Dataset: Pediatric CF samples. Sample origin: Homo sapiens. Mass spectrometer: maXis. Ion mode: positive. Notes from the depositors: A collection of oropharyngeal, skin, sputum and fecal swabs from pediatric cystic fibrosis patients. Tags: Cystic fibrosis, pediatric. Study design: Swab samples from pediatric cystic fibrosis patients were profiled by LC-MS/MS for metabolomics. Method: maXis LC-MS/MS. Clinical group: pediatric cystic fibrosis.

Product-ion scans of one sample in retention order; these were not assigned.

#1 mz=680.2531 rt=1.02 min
mz = { 337.102,338.104,365.134,366.138 };
intensity = { 490,103,999,189 };

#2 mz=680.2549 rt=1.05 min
mz = { 337.103,338.105,365.134,366.138,367.140 };
intensity = { 537,90,999,188,42 };

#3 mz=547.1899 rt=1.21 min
mz = { 233.075,234.078,337.102,338.104 };
intensity = { 124,44,999,105 };

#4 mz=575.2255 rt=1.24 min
mz = { 149.055,150.061,233.076,261.108,262.108,301.152,315.038,316.974,335.012,337.101,337.265,338.101,345.046,365.134,366.141,367.130,373.062,383.096,389.021,415.274,450.887,480.268,513.159 };
intensity = { 42,38,147,157,68,42,48,34,31,791,33,103,36,999,122,33,51,47,33,40,32,46,47 };

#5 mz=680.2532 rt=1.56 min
mz = { 337.102,338.103,365.134,366.139 };
intensity = { 414,84,999,137 };

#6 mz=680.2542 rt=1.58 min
mz = { 337.103,338.106,365.135,366.137,367.142 };
intensity = { 513,92,999,227,41 };

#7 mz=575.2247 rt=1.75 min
mz = { 129.095,189.002,261.106,262.109,265.113,313.267,318.873,337.039,337.103,338.113,339.114,344.996,361.033,363.972,365.133,366.132,368.155,373.222,374.080,386.967,398.814,405.068,417.081,418.078,441.901,464.885,543.738 };
intensity = { 48,89,538,70,76,50,50,70,941,125,73,47,55,55,999,320,60,59,47,47,50,67,68,68,59,51,65 };

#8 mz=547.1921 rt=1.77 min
mz = { 233.074,337.103,338.106 };
intensity = { 111,999,158 };

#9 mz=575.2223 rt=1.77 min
mz = { 105.031,116.912,149.059,233.073,243.093,243.118,261.110,261.167,270.064,330.191,337.103,337.166,338.108,339.107,365.133,366.135,367.138,367.922,417.085,434.801,456.874,457.052,468.699,530.896,532.294 };
intensity = { 56,48,46,160,48,46,501,40,56,70,999,38,61,49,934,193,55,40,42,44,65,50,38,46,45 };

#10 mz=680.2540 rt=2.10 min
mz = { 337.102,338.106,365.135,366.139,367.137 };
intensity = { 445,81,999,238,40 };

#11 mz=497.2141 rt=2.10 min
mz = { 217.082,229.967,236.039,247.044,249.008,261.107,265.035,281.168,285.952,296.088,305.051,322.920,332.226,337.102,338.108,339.108,359.239,365.125,380.435,384.693,417.018,445.073,460.207,497.221 };
intensity = { 42,46,55,64,65,100,44,32,48,32,32,38,49,999,216,50,34,57,34,41,60,32,43,38 };

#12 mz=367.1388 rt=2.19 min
mz = { 95.056,110.066,146.978,163.071,165.087,171.001,183.094,188.067,205.032,205.193,209.048,215.023,215.046,223.147,242.911,243.094,251.149,261.133,273.206,321.213,323.019,323.233,365.132,367.137 };
intensity = { 76,71,68,61,44,74,53,138,43,80,65,63,56,65,57,50,151,70,65,83,53,65,999,120 };

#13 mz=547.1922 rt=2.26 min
mz = { 233.074,337.102,338.102,339.111 };
intensity = { 130,999,155,53 };

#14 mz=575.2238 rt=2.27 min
mz = { 86.091,180.009,233.036,233.079,243.094,252.106,259.091,261.108,262.111,279.015,285.063,332.057,337.104,338.102,338.247,344.938,365.135,366.135,367.970,389.086,411.949,413.122,416.972,423.063,455.007,492.872,501.054,520.899 };
intensity = { 94,54,53,125,54,61,108,394,80,89,62,67,933,136,81,79,999,199,56,61,61,53,77,61,58,57,68,65 };

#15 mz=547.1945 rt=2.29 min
mz = { 188.067,233.076,337.104,338.103,339.104,489.321 };
intensity = { 158,208,999,234,36,37 };

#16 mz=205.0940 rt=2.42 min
mz = { 84.949,91.049,91.072,92.054,102.027,103.051,104.042,105.033,115.050,116.053,116.087,117.052,118.060,127.049,128.056,130.061,131.067,132.076,133.094,140.042,142.063,143.070,144.077,146.055,146.158,160.992,197.008 };
intensity = { 58,259,75,118,90,133,79,105,901,379,59,739,999,64,92,472,90,443,53,59,387,803,267,198,72,79,59 };

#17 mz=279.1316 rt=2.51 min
mz = { 91.049,105.066,107.043,114.053,116.068,119.045,120.048,121.053,121.080,136.071,137.074,140.987,144.070,168.988,169.073,181.027,191.081,193.035,194.908,199.045,215.021,217.072,218.080,219.061,232.924,252.912,277.191 };
intensity = { 999,48,204,53,64,389,42,67,48,411,176,52,66,46,45,49,53,59,57,87,133,55,45,47,45,60,45 };

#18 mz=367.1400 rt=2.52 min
mz = { 110.066,111.147,121.036,138.062,143.063,146.055,164.921,178.132,179.139,211.057,215.017,222.867,223.153,231.061,243.095,251.142,255.085,275.967,307.125,325.041,326.120,337.218,341.025,341.253,356.793,365.135 };
intensity = { 66,34,58,40,36,38,53,99,37,43,45,40,62,32,65,100,38,41,48,32,54,37,44,34,52,999 };

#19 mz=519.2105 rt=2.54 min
mz = { 105.032,118.059,132.075,136.070,144.083,146.058,149.054,150.059,160.073,160.099,188.068,188.106,189.071,190.071,190.946,205.092,206.095,218.159,233.072,251.070,308.880,337.104,345.115,349.856,360.259,373.018,417.074,450.782 };
intensity = { 86,55,121,85,79,104,55,63,48,56,999,70,196,58,55,46,45,60,73,49,80,95,58,64,54,45,61,62 };

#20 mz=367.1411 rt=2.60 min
mz = { 110.064,188.069,203.072,203.100,212.832,223.153,226.967,233.073,243.096,251.075,251.148,268.023,300.375,328.036,339.233,348.056,359.268,365.015,365.134,367.142 };
intensity = { 86,37,38,71,35,196,51,48,64,82,159,39,43,32,54,32,43,31,999,114 };

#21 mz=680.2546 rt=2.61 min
mz = { 337.102,338.107,365.134,366.136,367.139 };
intensity = { 536,69,999,228,38 };

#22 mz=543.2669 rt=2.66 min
mz = { 116.067,127.032,149.055,164.916,167.085,169.041,185.010,201.122,219.970,229.151,230.173,281.064,285.069,310.921,311.073,323.063,327.003,331.201,337.102,338.108,339.099,360.803,389.079,449.145,452.878,453.327,463.251,540.512 };
intensity = { 78,78,140,52,57,55,65,49,46,445,92,67,114,79,49,100,88,58,999,47,46,56,55,72,50,48,60,53 };

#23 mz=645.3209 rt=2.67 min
mz = { 115.081,149.056,150.061,185.113,226.113,255.061,261.105,273.025,282.106,315.125,316.121,316.178,331.060,331.156,346.964,365.133,402.232,415.066,441.105,444.960,449.093,471.000,493.036,498.895,517.148,518.002,591.272,643.202 };
intensity = { 66,999,181,81,59,65,56,59,108,146,56,63,71,141,103,160,79,63,72,51,89,68,54,65,56,66,71,56 };

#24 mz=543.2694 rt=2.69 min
mz = { 116.067,166.079,185.087,196.058,201.127,219.013,227.105,229.047,229.153,230.155,233.074,255.106,269.035,279.042,285.060,295.061,304.031,335.219,336.210,337.053,337.102,338.104,339.235,356.113,379.099,385.093,406.999,409.829 };
intensity = { 364,41,52,68,76,48,55,54,226,142,53,45,82,43,41,55,41,57,43,71,999,82,44,69,46,57,48,42 };

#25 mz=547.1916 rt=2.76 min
mz = { 201.119,233.077,337.103,338.106 };
intensity = { 37,141,999,123 };

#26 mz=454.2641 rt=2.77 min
mz = { 84.041,115.082,130.049,147.072,148.076,183.146,184.151,198.118,211.140,227.101,244.126,245.132 };
intensity = { 43,52,142,660,44,368,57,31,64,227,999,57 };

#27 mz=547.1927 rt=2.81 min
mz = { 149.059,233.076,337.103,338.107,365.126 };
intensity = { 34,186,999,170,37 };

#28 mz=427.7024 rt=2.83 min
mz = { 156.074,175.074,182.101,195.075,199.103,201.119,202.075,204.129,225.108,227.123,229.115,230.127,231.122,245.106,252.130,254.111,271.137,290.903,328.164,329.082,331.113,333.768,338.140,348.130,390.126,403.227,407.194,425.216 };
intensity = { 256,61,61,52,61,999,116,107,158,64,179,67,54,135,124,91,82,52,68,56,52,54,60,73,52,56,70,368 };

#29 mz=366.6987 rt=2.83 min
mz = { 84.040,86.092,110.037,110.066,114.084,119.081,147.119,153.047,157.062,185.083,197.065,200.129,207.097,217.060,235.121,244.163,245.162,278.066,294.143,296.959,298.175,305.683,312.148,319.654,337.201,347.171,365.133,365.173 };
intensity = { 56,72,54,93,59,52,61,65,72,71,47,62,48,59,62,172,87,48,50,51,83,57,48,65,63,93,999,153 };

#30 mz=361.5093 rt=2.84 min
mz = { 84.076,86.092,105.029,106.034,128.069,129.100,130.082,147.115,163.072,164.074,199.178,203.048,224.078,254.093,258.140,276.155,316.128 };
intensity = { 61,153,810,64,56,65,33,61,999,104,33,30,33,33,44,45,55 };

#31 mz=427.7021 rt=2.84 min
mz = { 96.040,129.099,149.060,156.074,157.060,163.010,173.088,181.092,182.130,185.056,201.074,201.121,211.140,225.108,227.113,229.116,245.112,252.129,253.107,265.113,279.040,298.292,320.130,324.097,328.159,367.158,373.867,425.213 };
intensity = { 86,91,87,336,101,80,83,217,80,93,83,999,131,279,204,104,419,127,101,103,102,82,118,82,83,92,80,521 };

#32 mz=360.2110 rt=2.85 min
mz = { 84.049,88.041,95.055,105.028,106.033,119.045,123.008,129.096,135.044,136.035,159.082,163.072,163.108,164.079,165.031,193.884,196.120,200.183,231.046,240.074,241.091,244.100,258.149,261.030,284.895,300.022,326.117,331.148 };
intensity = { 53,50,50,999,67,49,58,60,52,63,122,762,102,65,66,54,51,70,65,49,49,56,48,56,57,65,80,49 };

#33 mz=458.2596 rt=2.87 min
mz = { 84.039,101.066,119.079,124.110,130.034,140.067,154.033,158.134,178.088,181.090,195.074,197.126,199.180,202.119,209.094,215.022,217.039,220.106,229.080,229.153,230.115,230.154,243.141,256.130,283.139,289.144,362.210,399.071 };
intensity = { 65,115,349,83,67,126,71,73,72,105,233,157,71,94,108,88,101,112,69,999,115,134,67,83,71,68,71,102 };

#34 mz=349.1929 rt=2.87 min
mz = { 86.094,105.029,106.062,132.102,140.080,149.057,154.059,155.116,156.110,181.056,185.076,186.085,192.053,193.127,195.074,196.139,197.019,199.125,214.158,215.019,226.114,226.154,227.039,244.162,253.050,269.073,291.682,306.112 };
intensity = { 467,422,381,256,247,311,342,572,321,280,972,410,333,278,259,240,249,251,273,402,484,333,247,999,242,251,249,273 };

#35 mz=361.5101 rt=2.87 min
mz = { 84.073,105.030,106.033,110.069,114.032,136.072,142.025,163.071,164.078,173.133,177.013,181.075,201.126,208.047,211.016,214.195,243.092,244.056,266.179,275.072,281.078,295.130,303.139,304.136,323.041,331.209,333.251,336.665 };
intensity = { 34,502,147,48,35,38,42,999,190,38,35,56,36,37,37,40,38,44,34,35,38,35,67,35,37,55,60,38 };

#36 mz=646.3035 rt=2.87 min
mz = { 105.028,149.057,163.074,167.075,169.129,187.140,191.026,201.125,215.131,217.116,229.124,237.103,280.146,287.069,315.120,317.140,333.159,337.100,350.996,365.128,367.139,389.197,433.221,434.111,440.512,443.161,489.723,611.262 };
intensity = { 84,999,62,46,45,61,43,86,53,235,55,45,50,56,86,45,46,233,51,81,40,52,43,80,58,44,48,42 };

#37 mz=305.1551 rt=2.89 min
mz = { 84.074,85.040,104.049,105.028,109.058,110.066,111.010,130.043,131.014,131.085,147.029,156.987,163.027,169.062,178.003,179.068,185.066,186.046,187.063,197.059,200.049,212.053,212.977,224.089,245.164,249.060,257.081,305.154 };
intensity = { 94,83,63,95,73,77,121,66,98,107,87,92,74,62,63,87,97,66,93,65,83,63,75,75,87,74,64,999 };

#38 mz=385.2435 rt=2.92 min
mz = { 103.028,105.034,106.037,111.070,133.098,143.114,149.061,154.999,158.116,161.053,161.071,167.024,191.032,202.015,211.157,215.137,216.139,244.237,269.084,277.112,287.009,288.208,294.307,302.139,309.108,317.017,358.063,361.076 };
intensity = { 69,192,82,67,66,232,271,67,119,83,76,81,67,97,70,999,76,86,73,69,98,74,66,100,64,69,75,78 };

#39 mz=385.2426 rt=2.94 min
mz = { 88.035,105.025,109.100,120.075,129.095,130.998,136.071,137.055,143.115,149.057,149.092,155.081,169.095,169.127,173.029,175.025,182.083,210.042,215.099,215.137,216.137,218.128,221.097,223.086,239.118,287.055,333.250,359.253 };
intensity = { 42,72,59,50,46,45,44,41,299,240,68,40,58,102,48,43,43,49,58,999,106,51,42,42,45,43,86,45 };

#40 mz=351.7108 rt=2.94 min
mz = { 86.092,106.062,115.081,125.070,129.063,129.098,130.085,147.027,147.107,160.040,166.081,169.132,185.090,192.043,196.141,197.119,213.080,226.116,226.151,227.110,227.136,233.076,235.144,244.159,245.164,294.167,349.181,350.182 };
intensity = { 112,123,131,141,107,408,176,123,324,156,216,126,244,180,394,183,108,374,134,289,110,141,126,514,109,101,999,109 };

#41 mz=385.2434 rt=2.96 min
mz = { 103.041,105.029,110.006,128.065,129.096,143.115,149.056,159.031,169.130,171.066,181.042,196.105,197.112,199.022,201.038,215.135,216.136,217.074,236.088,254.148,272.196,275.056,323.216,336.099,361.201,361.281,371.101,383.192 };
intensity = { 63,161,79,77,99,281,154,65,137,75,66,101,68,70,67,999,122,114,70,64,66,67,82,74,64,120,80,75 };

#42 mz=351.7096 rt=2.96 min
mz = { 84.049,84.072,106.056,113.993,114.032,124.036,129.063,162.044,164.064,175.064,183.077,192.044,196.077,196.138,197.124,202.107,211.103,224.102,226.121,245.178,267.049,285.057,305.092,306.109,334.188,349.183,349.258,350.182 };
intensity = { 100,112,69,87,158,77,150,129,77,91,87,154,91,92,216,76,76,77,120,98,91,89,70,77,73,999,77,301 };

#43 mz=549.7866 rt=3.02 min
mz = { 201.120,229.116,233.076,234.085,337.102,338.104,339.114,365.132 };
intensity = { 38,32,113,32,999,186,51,53 };

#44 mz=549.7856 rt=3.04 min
mz = { 233.078,237.108,323.173,337.103,338.107,339.112,365.135,501.150 };
intensity = { 115,36,33,999,258,55,43,34 };

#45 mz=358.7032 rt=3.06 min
mz = { 86.092,105.029,105.052,130.082,147.111,153.050,163.073,164.077,169.128,172.114,176.090,185.116,188.077,198.010,201.121,215.080,219.155,226.151,233.095,234.093,243.136,244.162,251.123,261.088,262.103,285.152,310.193,331.210 };
intensity = { 110,977,71,134,121,58,999,116,140,64,64,74,81,54,58,72,56,150,166,65,53,546,57,192,52,56,58,60 };

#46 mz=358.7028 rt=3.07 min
mz = { 86.091,104.047,105.029,124.109,129.100,130.085,147.109,163.072,164.075,169.131,170.133,172.115,188.072,201.120,209.124,215.080,215.139,217.132,219.135,226.154,233.095,235.082,244.163,245.163,259.044,261.089,263.083,303.142 };
intensity = { 201,141,684,74,82,75,411,999,131,133,42,41,208,48,62,60,44,155,41,145,416,70,860,169,42,243,42,189 };

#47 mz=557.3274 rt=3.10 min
mz = { 86.090,129.068,132.102,157.132,183.109,199.179,200.184,209.096,211.096,212.100,217.114,218.119,221.083,227.170,228.187,229.157,241.139,255.094,297.104,298.099,311.171,313.145,314.126,331.160,337.106,339.202,341.215,348.653 };
intensity = { 100,68,79,80,76,623,78,73,93,91,999,72,67,330,104,148,137,218,269,71,71,123,150,254,203,78,134,64 };

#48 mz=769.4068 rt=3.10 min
mz = { 137.058,196.130,212.123,227.172,277.188,305.182,306.188,307.135,307.199,317.183,318.189,318.229,326.241,335.197,336.197,353.203,404.257,416.252,434.262,435.268,505.304,520.159,523.318,523.395,524.320,535.303,553.324,554.325 };
intensity = { 136,293,174,143,442,426,154,110,529,344,166,103,110,694,197,292,184,176,354,123,140,151,883,106,253,386,999,323 };

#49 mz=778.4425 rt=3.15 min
mz = { 125.026,198.119,226.115,227.173,244.128,245.124,261.106,325.180,337.103,356.274,392.209,393.074,419.070,422.237,437.273,440.052,449.691,454.267,461.124,507.559,508.337,522.231,535.322,536.309,538.324,565.531,582.338,778.443 };
intensity = { 57,66,228,66,662,68,57,88,187,59,61,74,63,97,56,64,55,216,59,54,63,61,527,82,78,56,111,999 };

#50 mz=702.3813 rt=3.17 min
mz = { 147.076,163.072,199.138,227.098,233.127,244.127,245.129,261.119,365.134,407.194,504.241,505.248,702.381 };
intensity = { 54,89,32,44,99,999,139,113,38,77,318,139,51 };

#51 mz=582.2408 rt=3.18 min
mz = { 86.092,127.044,130.084,156.033,156.098,173.053,182.080,183.086,201.121,226.111,229.118,237.109,239.103,244.165,261.114,267.114,267.153,268.123,268.153,279.129,283.168,290.115,312.062,319.132,337.104,338.105,354.126,365.136 };
intensity = { 192,149,90,87,164,104,89,90,999,187,114,91,207,115,131,181,534,112,92,100,90,87,88,122,939,175,107,248 };
